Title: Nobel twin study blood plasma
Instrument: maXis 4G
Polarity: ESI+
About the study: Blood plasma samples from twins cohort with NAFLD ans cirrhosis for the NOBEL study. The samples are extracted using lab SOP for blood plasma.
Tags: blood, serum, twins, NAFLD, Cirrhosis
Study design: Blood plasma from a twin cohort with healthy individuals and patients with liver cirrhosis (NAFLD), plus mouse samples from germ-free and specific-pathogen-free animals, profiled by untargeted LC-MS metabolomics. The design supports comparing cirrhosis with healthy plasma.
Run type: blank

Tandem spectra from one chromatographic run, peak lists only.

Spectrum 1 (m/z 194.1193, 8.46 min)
major (>50%)	135.0412 / 194.1167
moderate (10-50%)	98.9854 / 99.9881 / 105.0675 / 128.9778 / 131.9850 / 133.0674 / 138.0642 / 177.1608
minor (<10%)	84.9600 / 172.9720 / 175.1030

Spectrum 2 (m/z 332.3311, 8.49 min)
major (>50%)	332.3266
moderate (10-50%)	75.0255 / 78.0101 / 84.9602 / 91.0552 / 92.0615 / 113.0277 / 143.0444 / 184.9861 / 200.8619 / 240.2663 / 275.2018 / 295.0524 / 296.0526

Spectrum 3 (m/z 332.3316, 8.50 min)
major (>50%)	332.3337
moderate (10-50%)	91.0536 / 166.0979 / 240.2665
minor (<10%)	92.0576 / 104.9364 / 107.0535 / 163.0057 / 187.0549 / 194.9202 / 201.8605 / 228.0967 / 291.2108 / 309.8830

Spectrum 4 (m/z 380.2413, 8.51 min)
major (>50%)	124.9935 / 146.9937 / 157.0152 / 178.9104 / 224.0346 / 244.8973 / 257.1226 / 264.9051 / 285.8546 / 294.9135 / 297.8488 / 327.2787 / 334.8921 / 359.1776

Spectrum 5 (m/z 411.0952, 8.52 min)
major (>50%)	411.0963
moderate (10-50%)	184.0822 / 209.1560 / 337.2047 / 337.3937 / 345.2065 / 363.2271 / 405.9191
minor (<10%)	195.0949 / 213.0088 / 336.9307 / 341.1972 / 361.2037 / 368.9279

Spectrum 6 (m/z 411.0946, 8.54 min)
major (>50%)	411.0946
moderate (10-50%)	134.9652 / 202.1130 / 312.7479 / 324.1024 / 337.2128
minor (<10%)	198.8118 / 211.1720 / 253.1268 / 259.0095 / 299.1867 / 319.8246 / 367.0168 / 368.9272

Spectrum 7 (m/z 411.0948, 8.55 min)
major (>50%)	411.0997
moderate (10-50%)	141.0143 / 155.0107 / 177.0577 / 193.0851 / 226.0416 / 237.1068 / 244.9663 / 248.9963 / 338.2064 / 340.2227 / 359.0245 / 359.2492 / 409.2176

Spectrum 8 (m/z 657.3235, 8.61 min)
major (>50%)	657.3245
moderate (10-50%)	159.0362 / 184.0719 / 446.2234
minor (<10%)	177.1139 / 211.0887 / 314.1457 / 323.0155 / 345.1440 / 346.1683 / 386.1862 / 527.8910 / 583.2476 / 611.3511

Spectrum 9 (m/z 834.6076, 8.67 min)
major (>50%)	184.0742
moderate (10-50%)	159.0497 / 185.0822 / 215.1058 / 373.1823 / 401.8401 / 422.2863 / 572.4852 / 580.3149 / 667.1730 / 776.2164 / 797.0577 / 830.4998 / 834.6027

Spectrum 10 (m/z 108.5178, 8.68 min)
major (>50%)	87.0036
moderate (10-50%)	77.0010 / 77.9971 / 86.0068 / 90.9131 / 90.9864 / 96.0121 / 97.0078 / 100.0115 / 106.0116
minor (<10%)	81.0668

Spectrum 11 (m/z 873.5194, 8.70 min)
major (>50%)	873.5199
minor (<10%)	114.9181 / 126.0548 / 184.0772 / 199.1026 / 243.1239 / 263.1125 / 272.1492 / 307.0801 / 316.8263 / 364.8470 / 436.9601 / 581.7471 / 744.7202

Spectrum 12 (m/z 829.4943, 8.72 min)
major (>50%)	829.4953
moderate (10-50%)	184.0754
minor (<10%)	84.0476 / 129.1039 / 131.0695 / 141.0500 / 172.0832 / 185.0744 / 198.9082 / 234.1952 / 287.1850 / 447.2249 / 518.8534 / 826.5322

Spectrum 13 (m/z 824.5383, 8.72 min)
major (>50%)	184.0755
moderate (10-50%)	121.0646 / 191.1044 / 218.8864 / 233.1850 / 253.0542 / 253.1002 / 337.0823 / 398.7799 / 512.9821 / 540.0204 / 579.2990 / 595.6882 / 673.3430

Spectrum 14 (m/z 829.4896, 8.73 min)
major (>50%)	829.4944
moderate (10-50%)	184.0719
minor (<10%)	104.1058 / 128.0865 / 155.0670 / 156.0831 / 164.0361 / 170.0588 / 185.0748 / 271.1519 / 278.1857 / 422.1790 / 517.1917 / 825.5350

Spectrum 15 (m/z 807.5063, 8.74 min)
major (>50%)	184.0747
moderate (10-50%)	87.0456 / 109.0735 / 125.0003 / 185.0777 / 237.1121 / 527.1783
minor (<10%)	185.0579 / 205.1125 / 222.9808 / 223.1254 / 277.0230 / 394.7455 / 766.8814

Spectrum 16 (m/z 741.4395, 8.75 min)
major (>50%)	741.4418
moderate (10-50%)	184.0747
minor (<10%)	172.9469 / 177.1125 / 253.9881 / 283.0199 / 392.0356 / 480.0009 / 493.2212 / 604.8698 / 695.4430 / 737.5092 / 738.4841 / 739.5033

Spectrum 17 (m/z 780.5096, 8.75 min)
major (>50%)	184.0730
moderate (10-50%)	780.5151
minor (<10%)	123.1175 / 124.9991 / 197.0702 / 234.2035 / 319.2015 / 335.1476 / 455.2688 / 551.2615 / 596.5330 / 655.3131 / 662.9885 / 693.9891

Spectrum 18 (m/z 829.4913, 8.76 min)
major (>50%)	829.4875
moderate (10-50%)	86.0977 / 184.0742 / 491.2348
minor (<10%)	124.9979 / 129.1012 / 270.8043 / 359.1969 / 519.2964 / 530.8033 / 572.6677 / 821.9406 / 825.5555 / 826.4244

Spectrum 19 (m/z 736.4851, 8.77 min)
major (>50%)	184.0723 / 736.4786
moderate (10-50%)	118.0777 / 120.9678 / 133.0827 / 145.1052 / 177.1109 / 223.2078 / 233.1907 / 457.3011 / 491.2365 / 550.6337 / 578.9902 / 669.3506

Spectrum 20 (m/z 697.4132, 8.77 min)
major (>50%)	697.4173
minor (<10%)	80.9499 / 124.0460 / 184.0758 / 199.0539 / 243.0793 / 271.1127 / 332.9867 / 402.2782 / 414.1754 / 503.0519 / 552.5606 / 694.4662 / 695.4789

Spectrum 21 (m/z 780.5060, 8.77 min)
major (>50%)	184.0738
moderate (10-50%)	124.9992
minor (<10%)	104.1080 / 184.9668 / 185.0676 / 243.0923 / 278.2151 / 391.0602 / 456.6571 / 507.2621 / 561.9784 / 586.5458 / 693.9905 / 780.5160

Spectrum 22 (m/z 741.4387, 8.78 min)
major (>50%)	741.4384
moderate (10-50%)	184.0724
minor (<10%)	155.0333 / 169.1758 / 185.0796 / 271.1457 / 289.0791 / 478.7336 / 592.0482 / 696.4321 / 737.4907 / 737.8438 / 737.9686 / 738.4920

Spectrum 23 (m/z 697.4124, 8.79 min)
major (>50%)	697.4166
minor (<10%)	114.9537 / 119.0513 / 170.0572 / 183.0991 / 216.0980 / 225.0337 / 227.0896 / 410.2981 / 413.2702 / 419.1902 / 665.0917 / 693.4726 / 694.4724

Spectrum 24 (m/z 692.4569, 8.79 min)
major (>50%)	692.4546
moderate (10-50%)	117.0517 / 205.1031 / 233.1885 / 278.2190 / 307.0575 / 500.6096
minor (<10%)	125.0353 / 150.0651 / 158.8869 / 227.0874 / 253.1417 / 353.2173 / 652.4144

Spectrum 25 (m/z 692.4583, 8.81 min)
major (>50%)	692.4557
moderate (10-50%)	111.0433 / 163.1082 / 277.2171 / 375.1586 / 528.3363 / 535.3063 / 576.1519 / 647.4320 / 689.4836
minor (<10%)	93.0703 / 440.8203 / 463.2230 / 533.0686

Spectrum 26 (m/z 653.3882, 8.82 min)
major (>50%)	653.3885
minor (<10%)	86.0989 / 271.1531 / 281.1356 / 315.1413 / 322.2235 / 325.9774 / 337.2317 / 396.8236 / 486.2502 / 581.2929 / 606.2121 / 649.4526 / 650.3962

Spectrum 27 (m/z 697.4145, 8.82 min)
major (>50%)	697.4099
minor (<10%)	82.9446 / 183.0620 / 185.0895 / 199.0551 / 243.0874 / 271.1147 / 278.1485 / 362.8928 / 436.8983 / 440.2936 / 447.2224 / 592.8428 / 694.4622

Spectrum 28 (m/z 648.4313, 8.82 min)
major (>50%)	648.4321
moderate (10-50%)	149.0922 / 165.0943 / 191.1027 / 212.9599 / 233.1844 / 234.2025 / 243.1157 / 271.1558 / 416.2734 / 457.2293 / 474.7598 / 530.7665 / 604.4146

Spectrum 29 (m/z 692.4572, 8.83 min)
major (>50%)	692.4534
moderate (10-50%)	117.9606 / 133.0851 / 184.0736 / 205.1066 / 233.1919 / 277.2219 / 278.2177 / 315.1754 / 318.8562 / 365.1475 / 401.1026 / 407.2423 / 450.7434

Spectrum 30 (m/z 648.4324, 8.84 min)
major (>50%)	648.4374
moderate (10-50%)	89.0582 / 147.0779 / 155.0331 / 227.0983 / 233.1895 / 277.2251 / 375.1689 / 506.7957 / 570.2086
minor (<10%)	184.0663 / 203.9839 / 310.8596 / 323.2198

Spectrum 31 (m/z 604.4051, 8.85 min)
major (>50%)	604.4077
moderate (10-50%)	89.0625 / 165.0921 / 233.1938 / 317.0025 / 559.3914
minor (<10%)	138.0666 / 150.0989 / 183.0630 / 205.1183 / 253.1412 / 277.2166 / 321.2376 / 555.1168

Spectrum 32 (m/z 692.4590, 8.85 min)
major (>50%)	233.1959 / 692.4633
moderate (10-50%)	145.9451 / 179.1356 / 193.0816 / 232.8714 / 305.8274 / 334.8584 / 352.8381 / 562.4081 / 606.6155 / 648.0916 / 649.4163 / 690.3667

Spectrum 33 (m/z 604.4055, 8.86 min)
major (>50%)	604.4083
moderate (10-50%)	133.0839 / 559.3815 / 560.4130
minor (<10%)	87.0454 / 147.0789 / 159.1208 / 165.0989 / 234.1960 / 354.8541 / 412.1986 / 429.2435 / 514.2592 / 563.2305

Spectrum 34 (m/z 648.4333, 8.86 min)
major (>50%)	648.4368
moderate (10-50%)	87.0427 / 147.0809 / 165.0920 / 182.1243 / 188.0803 / 205.1136 / 216.0580 / 232.7886 / 277.2126 / 413.9911 / 426.4596 / 485.6975 / 607.7761

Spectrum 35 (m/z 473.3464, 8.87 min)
major (>50%)	473.3434
minor (<10%)	168.9802 / 181.0849 / 202.9951 / 264.8743 / 281.9799 / 287.9865 / 305.0225 / 307.1281 / 331.2131 / 355.1792 / 363.2322 / 442.7475 / 462.8387

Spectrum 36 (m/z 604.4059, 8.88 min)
major (>50%)	604.4044
moderate (10-50%)	86.0964 / 121.0629 / 123.0811 / 165.0897 / 233.1919 / 259.2158 / 277.2169 / 285.7945 / 328.9203 / 375.1635 / 447.2565
minor (<10%)	88.9698 / 537.2620

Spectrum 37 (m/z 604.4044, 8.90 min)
major (>50%)	604.4103
moderate (10-50%)	80.9479 / 129.1034 / 212.1302 / 227.8889 / 253.0338 / 271.0494 / 271.1531 / 283.0602 / 321.2480 / 418.2901 / 432.7791 / 448.2736 / 602.3510

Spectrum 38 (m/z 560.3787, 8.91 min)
major (>50%)	560.3842
moderate (10-50%)	165.0920 / 177.1318 / 249.1187 / 277.2167 / 403.2398 / 515.3676 / 515.4086
minor (<10%)	117.0529 / 157.9879 / 228.0106 / 325.1586 / 480.1730 / 483.8190

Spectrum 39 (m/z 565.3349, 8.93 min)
major (>50%)	565.3344
minor (<10%)	211.1233 / 223.1553 / 227.0872 / 234.1828 / 243.0916 / 379.9447 / 474.5619 / 491.4513 / 506.3475 / 523.2869 / 562.3943 / 563.3561 / 563.3923

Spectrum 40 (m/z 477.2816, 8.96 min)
major (>50%)	477.2797
minor (<10%)	97.0646 / 123.1149 / 177.1066 / 185.0966 / 211.0324 / 365.1672 / 379.2282 / 382.2499 / 384.9717 / 417.2532 / 424.6667 / 458.3115 / 475.3952

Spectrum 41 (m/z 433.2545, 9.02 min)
major (>50%)	433.2567
minor (<10%)	177.1112 / 182.0563 / 184.0838 / 194.9789 / 207.0662 / 244.9057 / 251.1249 / 311.1624 / 311.2982 / 373.2242 / 390.2459 / 431.2531 / 431.4036

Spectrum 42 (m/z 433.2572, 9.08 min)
major (>50%)	433.2615
moderate (10-50%)	379.9745 / 413.8138 / 431.2940
minor (<10%)	86.0958 / 181.0383 / 222.9676 / 247.0066 / 294.9401 / 306.8915 / 318.1423 / 326.8263 / 355.7996 / 373.1862

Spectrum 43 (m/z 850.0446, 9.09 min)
major (>50%)	808.0093
moderate (10-50%)	297.9377 / 563.9746 / 675.9718 / 808.9935 / 850.0541
minor (<10%)	184.0703 / 210.0818 / 311.1407 / 443.2987 / 533.3007 / 570.2403 / 711.6060 / 846.9370

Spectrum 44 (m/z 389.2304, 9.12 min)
major (>50%)	389.2304
moderate (10-50%)	184.0755 / 229.1039 / 251.0796
minor (<10%)	176.7822 / 218.8850 / 268.8135 / 308.8594 / 321.9281 / 327.2665 / 329.1659 / 345.8515 / 348.2632 / 373.3118

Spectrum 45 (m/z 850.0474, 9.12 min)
major (>50%)	808.0009
moderate (10-50%)	129.1053 / 169.0649 / 179.0332 / 184.0725 / 287.9903 / 299.9305 / 398.9519 / 434.8058 / 474.7608 / 478.3332 / 696.0155 / 808.0920 / 809.0116

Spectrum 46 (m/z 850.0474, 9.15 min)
major (>50%)	184.0694 / 808.0101
moderate (10-50%)	86.0781 / 131.0687 / 137.0556 / 352.1803 / 610.9077 / 667.0095 / 807.2906 / 807.9369 / 808.0923 / 809.0093 / 833.8575 / 850.0510

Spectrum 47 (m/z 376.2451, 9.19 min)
major (>50%)	376.2462
moderate (10-50%)	95.0215 / 195.1251 / 206.9142 / 222.9582 / 246.0195 / 264.1130 / 275.0356 / 283.8563 / 302.2014 / 314.8127 / 315.8954 / 328.3203 / 332.3118

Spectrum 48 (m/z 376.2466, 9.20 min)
major (>50%)	376.2447
moderate (10-50%)	311.2982
minor (<10%)	80.9445 / 85.0641 / 86.1026 / 123.1207 / 127.0082 / 132.0906 / 169.0163 / 177.1694 / 195.1154 / 249.1647 / 297.9720 / 368.3337

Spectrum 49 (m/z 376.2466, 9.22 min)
major (>50%)	376.2479
moderate (10-50%)	187.0795 / 332.3084
minor (<10%)	129.0743 / 147.1141 / 169.0015 / 187.0366 / 200.0251 / 218.9510 / 228.8808 / 302.1956 / 311.2945 / 312.9072 / 319.2285

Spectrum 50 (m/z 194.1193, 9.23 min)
major (>50%)	194.1176
moderate (10-50%)	134.8855 / 135.0423
minor (<10%)	98.9845 / 109.9262 / 134.0221 / 137.9616 / 138.0685 / 138.9579 / 147.0777 / 152.9498 / 160.9765 / 186.8753

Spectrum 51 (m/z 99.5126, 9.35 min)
major (>50%)	88.0051 / 97.0097
moderate (10-50%)	78.9992 / 87.0047 / 96.0103 / 98.0054
minor (<10%)	76.9316 / 93.0013 / 97.8885

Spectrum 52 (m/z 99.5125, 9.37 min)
major (>50%)	97.0101
moderate (10-50%)	87.0043 / 88.0048 / 88.0227 / 96.0100
minor (<10%)	78.9984 / 85.0239 / 97.9991

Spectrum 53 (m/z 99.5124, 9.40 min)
major (>50%)	88.0032 / 97.0089
moderate (10-50%)	78.9995 / 87.0085 / 89.0019 / 98.0067
minor (<10%)	76.9327 / 79.9947 / 90.9485 / 96.0121

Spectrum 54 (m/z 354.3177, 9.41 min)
major (>50%)	75.0276 / 81.0659 / 103.0566 / 123.0775 / 161.0540 / 179.0783 / 183.1167 / 198.0844 / 201.1158 / 204.1520 / 204.8787 / 224.2643 / 293.1454 / 304.9400

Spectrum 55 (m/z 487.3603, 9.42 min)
major (>50%)	487.3657
moderate (10-50%)	485.1132
minor (<10%)	93.0606 / 189.1613 / 206.1201 / 246.1399 / 253.1104 / 272.8785 / 338.2141 / 346.8259 / 425.1895 / 442.7535 / 484.1192 / 484.2638

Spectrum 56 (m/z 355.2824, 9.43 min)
major (>50%)	355.2807
moderate (10-50%)	77.0060 / 117.0746 / 183.1009 / 313.2908 / 353.1636
minor (<10%)	99.0474 / 139.1145 / 147.0842 / 206.9691 / 222.9809 / 241.0681 / 290.9670 / 302.8474

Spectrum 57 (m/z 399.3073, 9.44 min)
major (>50%)	399.3112
moderate (10-50%)	137.0567
minor (<10%)	80.0243 / 154.0519 / 174.9090 / 186.9790 / 236.8717 / 264.9592 / 285.9320 / 286.0666 / 319.9174 / 325.2197 / 348.2437 / 374.9283

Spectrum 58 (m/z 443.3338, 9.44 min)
major (>50%)	443.3339
moderate (10-50%)	209.0965
minor (<10%)	87.0987 / 193.0828 / 199.0208 / 208.9412 / 290.1084 / 341.1783 / 342.2029 / 361.9179 / 406.3047 / 411.7702 / 426.3156 / 427.3209

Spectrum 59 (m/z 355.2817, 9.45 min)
major (>50%)	355.2827
moderate (10-50%)	75.0261 / 109.1016 / 159.0830 / 175.0353 / 181.0764 / 200.9069 / 210.9192 / 228.9143 / 230.1410 / 251.2717 / 291.0809 / 308.8890 / 332.2996

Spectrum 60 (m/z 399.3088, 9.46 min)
major (>50%)	399.3103
moderate (10-50%)	97.0660 / 115.0808 / 137.0581 / 194.0957 / 255.1345 / 327.2012 / 337.2165 / 351.1744 / 369.9889 / 383.1106 / 384.3470 / 387.0081 / 397.2782
